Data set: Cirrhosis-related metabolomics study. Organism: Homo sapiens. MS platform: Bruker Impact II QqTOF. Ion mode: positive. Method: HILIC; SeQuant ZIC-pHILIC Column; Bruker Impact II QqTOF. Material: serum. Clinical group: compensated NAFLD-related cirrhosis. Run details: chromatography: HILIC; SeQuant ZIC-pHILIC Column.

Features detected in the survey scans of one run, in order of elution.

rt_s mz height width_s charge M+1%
1758 255.240 6.1e2 5 - -
1759 116.076 6.9e2 11 - -
1759 433.247 6.1e2 5 - -
1759 205.093 4.6e2 6 - -
1760 454.302 5.9e2 10 - -
1760 497.352 5.5e2 11 - -
1762 311.302 9.2e2 39 - -
1762 200.171 4.9e2 6 - -
1762 107.971 4.8e2 5 - -
1763 265.010 9.4e2 32 - -
1763 416.223 6.2e2 29 - -
1765 403.101 5.9e2 9 - -
1765 144.106 5.5e2 7 - -
1765 316.243 4.5e2 10 - -
1766 121.127 1.0e3 38 - -
1768 325.317 5.1e2 5 - -
1768 454.304 5.8e2 3 - -
1768 212.100 5.5e2 11 - -
1770 524.379 5.1e2 20 - -
1771 497.354 4.6e2 6 - -
1771 522.959 8.6e2 101 - -
1771 229.204 4.3e2 8 - -
1772 433.244 6.4e2 11 - -
1772 86.100 5.9e2 21 - -
1772 135.107 5.9e2 11 - -
1772 211.176 5.9e2 2 - -
1772 111.060 4.9e2 14 - -
1772 311.304 9.7e2 4 - -
1772 103.116 8.0e2 14 - -
1774 104.075 6.8e2 7 - -
1774 388.264 5.9e2 9 - -
1774 114.096 5.2e2 7 - -
1774 200.170 5.1e2 4 - -
1776 454.299 5.4e2 3 - -
1777 255.238 7.5e2 46 - -
1778 79.079 7.9e2 70 - -
1778 452.290 7.4e2 6 - -
1779 113.064 3.8e2 4 - -
1780 269.219 6.7e2 15 - -
1780 663.468 8.1e2 28 - -
1781 268.021 6.1e2 46 - -
1782 313.151 1.1e3 14 - -
1782 255.202 4.6e2 8 - -
1782 329.218 8.4e2 36 - -
1783 294.959 7.8e2 50 - -
1784 452.286 6.6e2 9 - -
1784 205.092 5.6e2 5 - -
1784 72.084 5.1e2 5 - -
1784 91.058 3.9e2 6 - -
1784 339.298 4.4e2 5 - -
1785 663.460 8.3e2 9 - -
1787 135.107 6.8e2 10 - -
1787 145.139 3.8e2 4 - -
1788 433.239 6.3e2 5 - -
1788 268.023 4.2e2 2 - -
1789 117.107 6.2e2 6 - -
1789 114.096 5.0e2 10 - -
1790 141.119 4.7e2 8 - -
1791 205.092 6.8e2 12 - -
1791 241.186 5.1e2 9 - -
1791 90.059 5.8e2 6 - -
1793 123.060 6.4e2 24 - -
1793 420.337 5.8e2 7 - -
1794 419.327 4.3e2 9 - -
1794 311.302 9.3e2 19 - -
1795 171.107 5.1e2 6 - -
1795 316.243 4.3e2 6 - -
1795 314.276 4.2e2 6 - -
1796 229.206 5.3e2 16 - -
1797 282.109 5.7e2 6 - -
1797 117.106 5.9e2 4 - -
1798 272.976 2.2e3 112 - -
1798 459.263 6.0e2 3 - -
1799 90.059 5.4e2 6 - -
1799 163.080 4.4e2 4 - -
1799 681.495 1.1e3 69 - -
1800 135.107 6.9e2 7 - -
1800 136.067 6.5e2 12 - -
1800 664.473 6.5e2 7 - -
1800 416.223 5.5e2 6 - -
1800 311.264 5.0e2 8 - -
1803 128.087 4.9e2 8 - -
1804 212.101 7.3e2 15 - -
1804 459.257 5.0e2 5 - -
1806 255.202 5.4e2 5 - -
1806 147.119 4.5e2 4 - -
1806 476.314 4.0e2 5 - -
1806 339.333 7.4e2 10 - -
1807 522.963 7.6e2 7 - -
1808 359.323 4.6e2 7 - -
1809 524.382 7.7e2 39 - -
1810 205.092 5.1e2 17 - -
1810 476.282 4.7e2 7 - -
1811 241.186 7.0e2 31 - -
1811 339.351 4.1e2 5 - -
1812 229.205 5.0e2 4 - -
1812 343.162 4.6e2 11 - -
1812 163.138 6.2e2 9 - -
1812 435.260 5.0e2 10 - -
1813 172.139 6.6e2 18 - -
1815 433.247 7.5e2 43 - -
1816 325.317 8.1e2 13 - -
1816 496.349 1.5e3 132 - -
1816 145.139 4.5e2 12 - -
1820 300.260 5.3e2 9 - -
1820 393.250 7.3e2 26 - -
1820 329.220 6.3e2 15 - -
1820 91.058 5.0e2 16 - -
1822 388.262 8.0e2 51 - -
1822 345.214 6.1e2 10 - -
1822 163.081 4.4e2 10 - -
1822 403.098 7.4e2 16 - -
1823 211.175 6.8e2 25 - -
1823 144.107 4.7e2 13 - -
1823 432.290 5.5e2 22 - -
1823 141.118 4.0e2 3 - -
1824 171.107 6.3e2 14 - -
1824 664.468 5.5e2 11 - -
1824 344.236 4.9e2 7 - -
1824 283.233 6.0e2 30 - -
1826 241.010 1.6e3 178 - -
1826 297.249 7.8e2 106 - -
1826 102.132 7.0e2 13 - -
1826 329.218 6.1e2 31 - -
1826 433.250 6.0e2 25 - -
1826 452.287 5.7e2 8 - -
1826 244.197 4.8e2 10 - -
1828 114.096 9.8e2 121 - -
1830 723.948 6.3e2 14 - -
1831 628.390 4.9e2 8 - -
1831 172.139 4.3e2 17 - -
1831 359.324 4.2e2 6 - -
1832 113.064 5.5e2 14 - -
1832 416.223 8.4e2 35 - -
1832 172.139 4.3e2 17 - -
1834 128.087 5.7e2 23 - -
1836 200.172 5.9e2 18 - -
1836 331.294 5.7e2 17 - -
1836 126.060 4.5e2 6 - -
1838 682.498 4.0e2 6 - -
1841 696.939 7.7e2 37 - -
1841 239.156 7.0e2 10 - -
1841 476.286 3.9e2 5 - -
1842 339.335 6.0e2 9 - -
1842 428.287 5.9e2 7 - -
1844 344.236 7.8e2 50 - -
1844 211.176 6.2e2 19 - -
1844 115.075 5.8e2 17 - -
1844 244.198 4.6e2 9 - -
1844 476.314 4.6e2 11 - -
1846 331.291 7.4e2 12 - -
1846 172.139 7.2e2 17 - -
1846 255.202 7.0e2 40 - -
1847 681.495 1.3e3 86 - -
1847 115.116 1.1e3 45 - -
1847 420.340 6.2e2 44 - -
1847 137.076 4.5e2 4 - -
1847 147.119 7.4e2 19 - -
1848 128.076 5.8e2 25 - -
1850 343.161 5.8e2 4 - -
1850 146.087 5.8e2 16 - -
1851 102.132 6.1e2 7 - -
1852 152.088 4.7e2 10 - -
1852 109.106 4.6e2 7 - -
1853 416.222 8.7e2 6 - -
1853 345.216 7.0e2 5 - -
1853 269.218 6.5e2 20 - -
1854 144.987 6.5e2 40 - -
1854 393.251 5.4e2 13 - -
1854 154.066 4.3e2 7 - -
1856 191.170 2.1e3 45 - -
1856 325.317 8.0e2 29 - -
1856 241.223 5.2e2 11 - -
1858 130.070 5.9e2 6 - -
1858 119.092 4.9e2 7 - -
1858 241.184 4.4e2 4 - -
1858 107.075 3.7e2 3 - -
1859 283.270 1.2e3 51 - -
1859 339.336 4.4e2 15 - -
1859 297.286 1.2e3 128 - -
1860 314.277 6.0e2 38 - -
1861 681.500 1.0e3 6 - -
1861 73.068 7.1e2 12 - -
1861 172.139 5.4e2 14 - -
1863 345.213 6.9e2 6 - -
1863 255.239 6.9e2 30 - -
1863 283.233 6.8e2 46 - -
1863 199.102 4.3e2 7 - -
1864 102.132 6.9e2 8 - -
1864 239.155 6.6e2 28 - -
1864 628.387 5.5e2 25 - -
1864 419.327 5.2e2 5 - -
1865 199.175 6.4e2 5 - -
1865 340.043 6.4e2 9 - -
1865 476.315 5.7e2 4 - -
1865 128.076 4.6e2 6 - -
1866 152.087 5.8e2 16 - -
1866 251.996 5.6e2 7 - -
1866 244.198 4.7e2 9 - -
1868 388.262 7.5e2 83 - -
